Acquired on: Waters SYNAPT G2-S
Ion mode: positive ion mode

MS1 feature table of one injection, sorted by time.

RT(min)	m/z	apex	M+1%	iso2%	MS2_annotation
8.22	321.2403	6.4e4	19	-
8.22	281.2477	1.7e4	18	-
8.22	405.2243	7.9e3	-	-
8.22	335.1988	5.1e3	23	-
8.22	335.3057	4.7e3	29	-
8.31	337.3216	8.3e4	23	3
8.31	339.2506	8.6e3	-	-
8.31	339.2131	4.3e3	-	-
8.37	293.2099	3.4e4	18	-
8.37	367.2457	7.2e3	27	-
8.43	241.1780	3.1e4	-	-
8.43	358.3682	1.7e4	-	-
8.43	326.3784	1.3e4	-	-
8.43	383.3098	1.2e4	19	-
8.43	305.2093	8.3e3	-	-
8.43	321.3267	6.2e3	-	-
8.43	356.2972	5.4e3	-	-
8.43	384.2955	4.0e3	-	-
8.51	319.2248	3.7e4	21	-
8.51	331.1884	1.6e4	20	-
8.51	329.2508	1.4e4	23	-
8.51	199.1702	1.1e4	-	-
8.51	391.2457	3.8e3	-	-
8.51	395.2764	2.9e3	-	-
8.57	279.2322	2.9e4	20	-
8.57	275.2007	1.5e4	-	-
8.57	315.1933	8.9e3	-	-
8.57	369.2429	6.0e3	27	-
8.57	261.2217	4.3e3	-	-
8.57	479.2976	3.4e3	-	-
8.57	298.3469	3.1e3	-	-
8.57	349.2718	2.7e3	-	-
8.66	235.1693	8.3e3	-	-
8.66	241.2165	5.2e3	-	-
8.66	115.9644	4.9e3	-	-
8.66	263.1991	4.6e3	-	-
8.66	553.3706	3.5e3	-	-
8.66	365.2299	3.1e3	-	-
8.72	277.2156	1.5e4	20	-
8.72	139.9884	1.4e4	-	-
8.72	317.2092	1.1e4	24	-
8.72	424.3183	7.2e3	32	-
8.72	141.9838	6.4e3	-	-
8.72	313.2739	5.5e3	-	-
8.72	393.2605	5.1e3	-	-
8.72	416.2768	2.8e3	-	-
8.72	379.2451	2.7e3	-	-
8.72	721.4844	2.7e3	-	-
8.80	365.1359	2.0e5	20	-
8.80	395.2403	8.9e4	-	-
8.80	313.2353	2.9e4	-	-
8.80	163.0759	2.6e4	-	-
8.80	263.2373	1.1e4	26	-
8.80	245.2270	5.8e3	23	-
8.80	616.4636	4.3e3	-	-
8.80	322.2723	4.2e3	-	-
8.80	105.0703	3.0e3	-	-
8.86	508.3845	2.1e5	-	-
8.86	496.3395	1.2e5	-	-	LPC 16:0, C24H50NO7P [M+H]+
8.86	269.2091	8.4e4	-	-
8.86	620.4364	1.0e4	-	-
8.86	576.4107	6.8e3	-	-
8.86	455.3127	6.6e3	-	-
8.86	600.4308	4.6e3	-	-
8.86	513.3895	4.3e3	-	-
8.86	478.3283	4.2e3	-	-
8.86	519.3278	4.0e3	-	-
8.86	577.3343	4.0e3	-	-
8.86	353.2305	3.3e3	-	-
8.86	480.3073	3.0e3	-	-
8.86	329.2087	2.8e3	-	-
8.92	255.2323	9.5e3	-	-
8.92	100.9572	8.1e3	-	-
8.92	361.2357	5.3e3	-	-
8.92	177.1642	5.1e3	-	-
8.92	522.3545	4.9e3	-	-
8.92	302.2482	4.7e3	-	-
8.92	719.4706	3.6e3	52	-
8.92	490.4103	2.9e3	-	-
9.01	524.3705	1.4e4	-	-
9.01	499.3739	7.3e3	-	-
9.01	124.9648	5.2e3	-	-
9.01	342.2403	3.8e3	-	-
9.01	221.1906	3.4e3	-	-
9.01	561.3383	3.2e3	-	-
9.01	239.2374	3.1e3	-	-
9.01	603.4051	2.9e3	-	-
9.01	717.4533	2.8e3	-	-
9.07	550.4315	9.5e5	37	12
9.07	205.1957	7.0e4	-	-
9.07	572.4131	3.2e4	37	17
9.07	149.1330	2.6e4	-	-
9.07	121.1016	1.6e4	-	-
9.07	135.1173	1.0e4	-	-
9.07	109.1016	8.6e3	-	-
9.07	118.0655	8.5e3	-	-
9.07	418.3340	7.8e3	-	-
9.07	107.0858	7.1e3	-	-
9.07	307.2616	5.7e3	23	-
9.07	163.1487	5.6e3	-	-
